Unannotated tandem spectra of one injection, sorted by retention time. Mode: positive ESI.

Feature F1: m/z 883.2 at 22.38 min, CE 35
275.2 13
397.2 24
423.2 34
441.0 29
453.2 16
557.2 16
575.0 39
579.1 12
587.1 15
593.0 100
595.1 26
605.1 16
713.1 12
731.1 14

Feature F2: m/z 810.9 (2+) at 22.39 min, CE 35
666.1 20
680.1 87
722.5 13
723.2 10
727.8 7
736.4 100
737.0 71
788.1 29
793.6 11
994.5 7
1065.5 12
1164.6 30
1165.6 15
1221.6 12

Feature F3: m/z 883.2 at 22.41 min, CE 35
287.0 12
397.2 24
423.1 29
441.0 26
453.2 18
557.1 15
575.0 32
579.1 14
587.1 15
592.9 100
595.2 22
605.0 20
713.0 16
731.0 15

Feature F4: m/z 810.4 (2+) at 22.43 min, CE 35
666.2 15
679.9 31
680.5 26
722.7 14
728.1 4
736.6 100
737.5 7
788.2 20
793.6 6
1065.5 8
1164.5 19
1165.6 9
1221.6 7
1222.6 4

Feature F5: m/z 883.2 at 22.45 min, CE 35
287.1 15
397.2 25
423.2 27
441.1 21
453.1 16
575.1 35
579.0 20
587.1 23
593.0 100
595.1 20
605.1 29
713.1 17
731.1 17
865.0 16

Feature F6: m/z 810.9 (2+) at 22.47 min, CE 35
666.1 23
680.1 82
722.7 25
727.7 8
736.4 100
737.0 77
788.1 29
793.2 11
994.4 7
1065.5 13
1164.5 29
1165.6 16
1221.6 11
1222.6 7

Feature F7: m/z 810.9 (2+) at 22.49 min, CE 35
666.1 15
680.1 50
722.7 14
727.8 5
736.6 100
737.5 6
788.1 18
793.2 8
994.5 4
1065.5 8
1164.5 17
1165.5 8
1221.5 8
1222.6 4

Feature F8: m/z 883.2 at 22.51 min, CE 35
397.2 19
409.1 23
425.2 26
441.0 19
575.0 37
579.1 42
587.0 42
592.9 100
595.0 26
605.1 37
713.0 30
731.1 25
839.2 42
865.1 32

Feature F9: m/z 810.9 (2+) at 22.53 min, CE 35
665.9 14
666.6 9
679.9 51
680.5 33
722.5 16
723.1 10
736.4 100
737.0 67
788.1 26
793.2 12
1065.5 12
1164.5 26
1165.6 15
1221.6 10

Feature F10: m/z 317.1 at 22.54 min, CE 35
155.1 42
185.0 100
203.1 37

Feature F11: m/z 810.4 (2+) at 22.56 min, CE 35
665.9 8
666.5 7
679.8 29
680.5 26
722.7 13
727.7 6
736.6 100
737.5 7
788.1 17
793.4 6
1065.5 8
1164.6 18
1165.6 9
1221.6 8

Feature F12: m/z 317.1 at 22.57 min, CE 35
155.1 46
185.1 100
203.2 38
299.2 3

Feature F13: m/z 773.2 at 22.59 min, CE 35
303.1 42
345.1 3
413.2 3
431.2 3
447.0 2
448.6 3
449.3 12
465.1 100
592.9 3
611.1 56
627.0 41
737.2 2
755.1 5

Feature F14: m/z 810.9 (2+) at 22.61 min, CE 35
666.0 23
680.1 89
722.4 14
723.1 14
727.7 7
736.4 100
737.0 76
788.1 29
793.2 12
994.5 7
1065.5 14
1164.5 30
1165.6 18
1221.6 11

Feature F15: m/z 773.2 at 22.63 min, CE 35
303.2 39
345.1 3
431.2 2
447.1 2
449.1 14
465.1 100
611.0 54
627.0 43
755.2 3

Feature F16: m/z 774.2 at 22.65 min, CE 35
303.2 62
304.1 27
448.3 11
449.2 11
450.2 31
465.1 79
466.2 100
575.8 9
611.2 41
612.1 58
627.2 40
628.0 55
687.5 12
756.0 14

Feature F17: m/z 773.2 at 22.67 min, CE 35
303.2 43
345.2 3
431.2 2
449.1 14
465.0 100
611.0 52
627.0 44

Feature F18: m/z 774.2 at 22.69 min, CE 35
303.1 29
304.1 25
369.3 6
370.1 5
449.1 8
450.2 27
465.2 75
466.1 100
611.4 31
612.1 68
626.9 21
628.0 58
687.6 6
756.1 11

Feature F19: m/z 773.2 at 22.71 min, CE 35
303.1 42
345.1 3
369.2 3
431.1 2
447.1 2
449.1 14
465.0 100
593.1 2
611.0 53
626.9 43

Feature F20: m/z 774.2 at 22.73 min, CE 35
303.1 48
304.2 30
346.3 5
370.3 4
448.2 7
449.4 14
450.1 15
465.1 68
466.1 100
611.2 24
612.2 69
626.9 15
628.0 61
756.2 12

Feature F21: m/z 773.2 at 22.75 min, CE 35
303.1 43
345.2 3
413.2 2
431.1 2
449.2 14
465.0 100
593.1 2
611.0 48
627.0 44

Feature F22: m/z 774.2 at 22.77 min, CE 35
303.2 31
304.2 22
370.2 4
449.3 4
450.2 16
465.1 65
466.1 100
508.2 3
610.8 18
612.0 74
627.1 20
628.0 38
729.4 6
756.2 11

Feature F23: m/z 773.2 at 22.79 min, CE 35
303.1 40
345.1 2
413.1 2
449.2 11
465.0 100
611.0 39
626.9 45

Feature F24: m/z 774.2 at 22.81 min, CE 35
303.1 36
304.1 29
346.2 4
431.0 3
449.3 5
450.2 9
465.0 74
466.1 100
610.4 4
611.2 12
612.0 39
627.2 25
628.1 54
756.2 3

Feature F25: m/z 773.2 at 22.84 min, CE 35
303.1 45
345.2 3
431.2 2
449.2 10
465.0 100
610.9 37
626.5 4
627.1 44

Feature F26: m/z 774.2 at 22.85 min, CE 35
303.1 42
304.0 12
345.2 4
413.3 3
431.2 4
449.1 13
450.2 4
465.0 100
466.1 35
593.1 3
611.0 36
612.0 16
627.0 45
628.0 19

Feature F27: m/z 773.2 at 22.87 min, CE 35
303.1 44
345.1 3
413.2 3
449.1 11
465.0 100
610.9 34
626.9 49

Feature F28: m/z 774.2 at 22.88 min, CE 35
303.1 42
413.2 2
447.2 2
449.1 13
465.1 100
466.1 8
611.0 39
612.0 4
626.9 52
628.0 7

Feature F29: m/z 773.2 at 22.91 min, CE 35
303.1 46
345.2 2
431.2 2
449.1 10
465.0 100
611.0 33
627.0 46

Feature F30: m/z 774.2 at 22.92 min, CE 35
303.1 39
345.2 2
449.2 10
465.1 100
466.2 4
611.0 36
612.0 2
627.0 49
628.0 3

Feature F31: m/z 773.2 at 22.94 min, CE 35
303.1 45
345.1 3
413.2 2
449.2 9
465.1 100
610.9 34
627.0 52

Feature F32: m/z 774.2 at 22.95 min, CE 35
303.1 39
345.1 3
413.1 2
449.1 11
465.1 100
466.2 5
611.0 40
612.0 3
627.0 51
627.9 3

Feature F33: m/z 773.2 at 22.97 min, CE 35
303.1 42
345.1 3
449.1 10
465.1 100
611.0 32
627.0 48

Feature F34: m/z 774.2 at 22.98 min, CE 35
303.2 40
304.2 3
345.1 3
413.0 2
449.2 10
465.1 100
466.1 11
611.0 35
612.0 5
626.9 46
627.9 6

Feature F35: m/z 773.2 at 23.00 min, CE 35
303.1 40
345.2 2
449.1 9
465.0 100
611.1 32
626.5 4
627.1 43

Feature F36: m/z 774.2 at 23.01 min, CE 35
303.1 41
304.2 4
345.2 3
413.2 2
447.1 2
449.1 14
465.1 100
466.2 14
593.1 2
611.0 38
612.1 6
626.9 49
628.1 10

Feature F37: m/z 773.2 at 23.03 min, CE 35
303.1 40
345.1 3
413.2 2
449.2 10
465.0 100
611.0 34
626.9 48

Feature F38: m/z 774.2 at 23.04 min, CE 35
303.2 38
304.2 33
414.1 4
449.3 11
450.2 15
465.1 72
466.2 100
595.7 9
611.1 15
612.0 54
627.0 20
628.0 64
687.4 5
756.1 5

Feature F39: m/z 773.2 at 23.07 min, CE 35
303.1 43
345.1 3
449.2 10
465.0 100
611.0 34
627.0 50

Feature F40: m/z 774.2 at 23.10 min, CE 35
303.2 33
304.2 43
346.1 7
448.1 6
449.2 10
450.2 14
465.1 67
466.1 100
611.2 33
612.0 39
627.1 16
627.9 77
687.3 6
756.1 15

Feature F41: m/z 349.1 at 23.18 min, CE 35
185.1 100
187.0 60
268.3 3
331.2 3

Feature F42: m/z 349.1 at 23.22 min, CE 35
185.1 100
187.1 69

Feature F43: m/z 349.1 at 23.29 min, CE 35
185.1 100
187.1 75

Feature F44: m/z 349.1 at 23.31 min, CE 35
185.2 100
187.1 68
331.2 2

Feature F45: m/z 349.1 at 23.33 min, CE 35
185.1 100
187.1 68
331.1 3

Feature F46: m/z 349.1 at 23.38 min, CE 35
185.0 100
187.1 71
331.1 3

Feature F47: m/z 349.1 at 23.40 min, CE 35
185.1 100
187.0 64
284.2 2
303.3 2
334.2 2

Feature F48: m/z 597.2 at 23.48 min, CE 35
387.1 56
435.3 25
443.2 10
447.0 10
459.1 100
477.2 22
483.2 9
509.2 13
513.2 14
525.1 47
543.1 28
553.1 97
561.2 83
579.2 67

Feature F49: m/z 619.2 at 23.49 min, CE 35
481.2 3
499.2 10
511.2 5
529.2 9
583.2 11
601.2 100

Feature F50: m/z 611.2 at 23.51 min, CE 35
397.3 5
398.3 10
448.3 5
449.2 11
473.1 44
491.2 13
497.2 4
515.2 7
527.2 14
539.2 9
545.1 16
557.1 10
575.2 34
593.1 100

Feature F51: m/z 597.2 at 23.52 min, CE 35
349.2 16
387.1 50
434.3 17
435.3 49
459.2 69
509.3 19
519.1 12
521.2 26
525.1 33
537.2 22
553.1 100
561.1 50
578.6 24
579.3 91

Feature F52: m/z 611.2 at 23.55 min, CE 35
397.2 4
398.3 9
448.2 3
449.3 9
473.1 45
491.1 13
497.2 5
515.1 7
527.2 15
539.1 8
545.1 17
557.2 10
575.1 36
593.1 100

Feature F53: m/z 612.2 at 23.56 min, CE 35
473.1 33
474.1 39
491.1 12
492.2 12
527.1 8
528.2 16
540.2 9
545.1 10
546.1 16
558.2 10
575.1 21
576.1 33
593.1 76
594.1 100

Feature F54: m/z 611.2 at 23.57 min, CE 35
397.3 3
398.3 8
448.3 3
449.3 9
473.1 46
491.1 13
497.2 4
515.2 7
527.1 15
539.2 8
545.2 17
557.0 11
575.2 31
593.1 100

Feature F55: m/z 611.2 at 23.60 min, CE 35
397.3 4
398.3 7
448.2 4
449.2 8
473.1 43
491.2 14
497.1 4
515.2 6
527.1 14
539.2 7
545.1 15
557.2 10
575.1 33
593.1 100

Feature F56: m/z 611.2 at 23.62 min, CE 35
397.3 5
398.3 10
448.3 5
449.3 11
473.1 44
491.1 14
497.2 4
515.1 7
527.1 14
539.2 9
545.1 17
557.2 10
575.1 32
593.1 100

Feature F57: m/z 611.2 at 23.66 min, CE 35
397.2 9
398.3 20
448.3 8
449.3 20
473.1 44
491.2 14
515.2 7
527.1 14
539.2 8
545.2 17
557.2 10
575.1 33
578.3 6
593.1 100

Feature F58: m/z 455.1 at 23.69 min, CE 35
185.1 10
267.1 12
269.1 3
311.1 19
329.1 100
353.2 11
393.2 60
395.1 62
437.2 12

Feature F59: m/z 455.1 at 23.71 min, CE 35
185.1 9
267.2 12
311.2 19
329.1 100
353.2 10
393.2 57
395.1 65
437.1 11

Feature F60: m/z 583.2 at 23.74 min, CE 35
379.3 11
396.2 13
421.2 15
427.3 3
445.1 8
462.4 5
481.1 5
502.6 4
510.7 5
529.3 18
539.3 5
547.2 86
565.1 100
568.4 3

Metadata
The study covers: Glycyrrhiza glabra, Glycyrrhiza pallidiflora, Glycyrrhiza uralensis
Mass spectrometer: LTQ-FT (Thermo Fisher Scientific)
Sample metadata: isolate: KDRI2022_SE34_GG0001; tissue: leaf; organism: Glycyrrhiza glabra
Project: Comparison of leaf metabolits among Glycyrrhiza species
